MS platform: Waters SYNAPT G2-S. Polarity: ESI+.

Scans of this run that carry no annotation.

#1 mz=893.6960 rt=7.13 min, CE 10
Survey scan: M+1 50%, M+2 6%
very strong: 847.5544, 893.6982
strong: 213.2351, 550.9203, 684.5514, 751.5286, 755.2253, 802.9400, 878.7342
medium: 108.0963, 111.0979, 396.7920, 515.1751, 573.7894, 606.4506, 632.3220, 775.0550, 813.7823, 846.9658, 881.1791

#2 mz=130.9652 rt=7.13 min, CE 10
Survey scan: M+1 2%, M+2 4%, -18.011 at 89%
very strong: 53.3979

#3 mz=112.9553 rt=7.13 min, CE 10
very strong: 64.1574, 83.7722, 92.2439, 110.3964

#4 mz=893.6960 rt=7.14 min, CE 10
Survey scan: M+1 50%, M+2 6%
very strong: 716.0413, 852.7730, 893.6977
strong: 51.0107, 148.0546, 199.0067, 227.0532, 322.8394, 407.9550, 518.9617, 620.7545, 675.2911, 685.4463, 718.3102, 723.4944, 805.6396, 846.0675, 857.1888

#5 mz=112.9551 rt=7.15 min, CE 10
very strong: 59.9437, 74.0980, 99.5209, 104.3038

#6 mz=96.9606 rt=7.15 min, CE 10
very strong: 69.7506
strong: 69.9212
medium: 71.8944, 79.5297, 90.7080

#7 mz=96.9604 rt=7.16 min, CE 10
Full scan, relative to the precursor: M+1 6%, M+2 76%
very strong: 58.6329, 61.6531, 75.8013, 78.3840, 89.1763, 89.2310, 93.3203

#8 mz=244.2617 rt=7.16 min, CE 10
very strong: 85.0763, 88.8896, 144.1587, 244.2608

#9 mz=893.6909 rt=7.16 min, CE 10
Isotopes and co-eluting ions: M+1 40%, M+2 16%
very strong: 491.2675, 721.8967
strong: 107.1463, 141.1388, 194.9073, 240.7281, 286.2379, 301.7157, 373.3516, 520.5611, 593.8056, 634.8138, 844.6291, 893.6862

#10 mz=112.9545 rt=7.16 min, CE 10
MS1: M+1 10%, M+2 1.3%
very strong: 63.8422, 72.2590, 78.8180, 89.2647, 89.2775, 96.5179, 101.3501, 107.6736

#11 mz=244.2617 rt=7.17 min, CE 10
very strong: 132.5286
medium: 57.6151, 62.0337, 65.1989, 66.7736, 126.4055, 140.7833, 172.7365, 188.2366

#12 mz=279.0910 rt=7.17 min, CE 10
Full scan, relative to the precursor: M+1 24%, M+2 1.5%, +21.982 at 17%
very strong: 201.0449, 279.0895
strong: 91.0523, 156.8843, 163.0787, 183.0341, 191.0793, 202.0472
medium: 72.1067, 87.0062, 103.1242, 104.0003, 219.8573

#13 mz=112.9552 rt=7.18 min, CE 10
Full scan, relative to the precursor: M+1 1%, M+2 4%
very strong: 64.8374, 82.8398, 110.7814

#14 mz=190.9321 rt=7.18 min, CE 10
very strong: 53.3475, 71.9268, 73.3573, 77.4269, 95.4302, 104.6031, 174.8020

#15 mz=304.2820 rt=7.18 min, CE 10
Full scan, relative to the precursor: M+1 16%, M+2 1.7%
very strong: 109.9949, 137.1687, 172.8697, 208.8364, 256.2595, 266.9155, 304.2795
strong: 201.8893, 290.2257

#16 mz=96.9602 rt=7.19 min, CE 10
very strong: 55.0031, 67.6569, 72.1884, 73.1347, 83.4102

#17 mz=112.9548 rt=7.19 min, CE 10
very strong: 90.5215
strong: 51.6969, 55.1756, 60.9254, 98.0630, 111.0242

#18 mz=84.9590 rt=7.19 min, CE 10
very strong: 59.7141

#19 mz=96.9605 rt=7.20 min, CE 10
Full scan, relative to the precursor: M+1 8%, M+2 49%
very strong: 76.2643
strong: 51.8958
medium: 77.7901, 80.6838

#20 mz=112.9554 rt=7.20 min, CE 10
very strong: 88.4891
strong: 107.9577

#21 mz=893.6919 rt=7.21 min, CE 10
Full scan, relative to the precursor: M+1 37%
very strong: 216.0110, 446.9406, 893.6964
strong: 140.1142, 439.1703, 586.0172, 633.5040, 741.4908, 768.3104, 829.5632, 849.9155, 854.6240
medium: 81.9193, 188.0586, 391.3152, 503.8540, 513.5195, 628.1612, 685.1663, 719.4507, 738.8441, 772.3083

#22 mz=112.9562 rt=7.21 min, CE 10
very strong: 56.2522, 63.7783, 64.6899, 75.4706, 84.1988

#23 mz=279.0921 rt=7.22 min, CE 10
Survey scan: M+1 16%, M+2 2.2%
very strong: 201.0447, 279.0896
strong: 156.8919
medium: 77.0354, 86.8900, 200.8560

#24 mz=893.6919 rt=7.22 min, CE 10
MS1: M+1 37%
very strong: 893.6865
strong: 489.1964, 812.3108, 813.6109, 879.5880
medium: 101.8575, 231.8332, 277.0224, 321.0181, 404.3961, 531.9416, 602.8121, 605.3104, 609.9643, 781.5307, 868.7578

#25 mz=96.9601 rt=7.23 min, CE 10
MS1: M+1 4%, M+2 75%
very strong: 65.1178, 80.5118, 82.2465

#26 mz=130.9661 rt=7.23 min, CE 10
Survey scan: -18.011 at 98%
very strong: 128.5851
strong: 55.8073, 74.6134, 78.1034

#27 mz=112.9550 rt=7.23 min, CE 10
very strong: 60.3499, 108.6539
strong: 56.4064, 66.8057, 91.9276, 108.6970

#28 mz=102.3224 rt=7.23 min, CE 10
very strong: 53.5778, 63.7373, 68.0148, 74.8173, 84.8447, 91.7611, 99.2381

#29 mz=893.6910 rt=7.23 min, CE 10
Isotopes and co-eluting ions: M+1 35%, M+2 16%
very strong: 893.6932
strong: 68.9522, 69.9299, 293.0852, 349.3268, 436.3017, 472.2389, 510.8638, 560.3560, 662.8351, 726.3768, 776.0752, 838.5134, 855.4492

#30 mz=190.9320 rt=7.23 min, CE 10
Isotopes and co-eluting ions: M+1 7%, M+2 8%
very strong: 113.9642, 152.1165, 177.0917
strong: 82.0796, 103.9737

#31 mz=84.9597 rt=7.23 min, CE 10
very strong: 57.6549, 59.2707, 59.5886, 62.6541

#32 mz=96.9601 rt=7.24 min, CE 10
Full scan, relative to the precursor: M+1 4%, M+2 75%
very strong: 50.2546, 59.5088, 61.9876, 86.2231

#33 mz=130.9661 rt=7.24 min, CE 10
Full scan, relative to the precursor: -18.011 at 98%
very strong: 68.0034, 71.9694, 75.9345, 81.9034, 124.9636, 125.9599

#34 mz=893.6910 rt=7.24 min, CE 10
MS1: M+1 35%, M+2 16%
very strong: 893.6837
strong: 231.2114
medium: 86.0801, 231.1889, 236.1910, 291.6939, 314.9163, 338.1805, 361.9848, 370.3982, 511.8669, 579.7840, 646.8013, 786.3801, 814.4948, 880.0246

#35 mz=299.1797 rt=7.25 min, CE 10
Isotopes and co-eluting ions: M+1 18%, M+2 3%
very strong: 299.1816
strong: 116.9277, 255.1493, 262.2582, 284.2516
medium: 98.9505, 98.9679, 131.0296, 139.8678, 214.8079, 216.2107, 225.1235, 245.9715

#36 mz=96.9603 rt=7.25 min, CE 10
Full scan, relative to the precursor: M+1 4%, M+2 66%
very strong: 95.0258
strong: 64.6976, 81.7987

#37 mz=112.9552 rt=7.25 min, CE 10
very strong: 64.7814
strong: 84.9052, 88.9062

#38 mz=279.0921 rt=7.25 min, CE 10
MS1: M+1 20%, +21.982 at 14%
very strong: 279.0922
strong: 94.0725, 171.0345, 195.8870, 201.0503
medium: 98.8680, 116.0538, 266.9521

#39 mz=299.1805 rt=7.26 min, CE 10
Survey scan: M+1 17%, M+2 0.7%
very strong: 83.9332, 157.8981, 171.0467, 173.8714, 235.9229
strong: 145.0575, 149.8956, 169.0254, 216.9111, 228.8296, 255.1610

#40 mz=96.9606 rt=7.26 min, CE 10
very strong: 72.0733, 79.9298
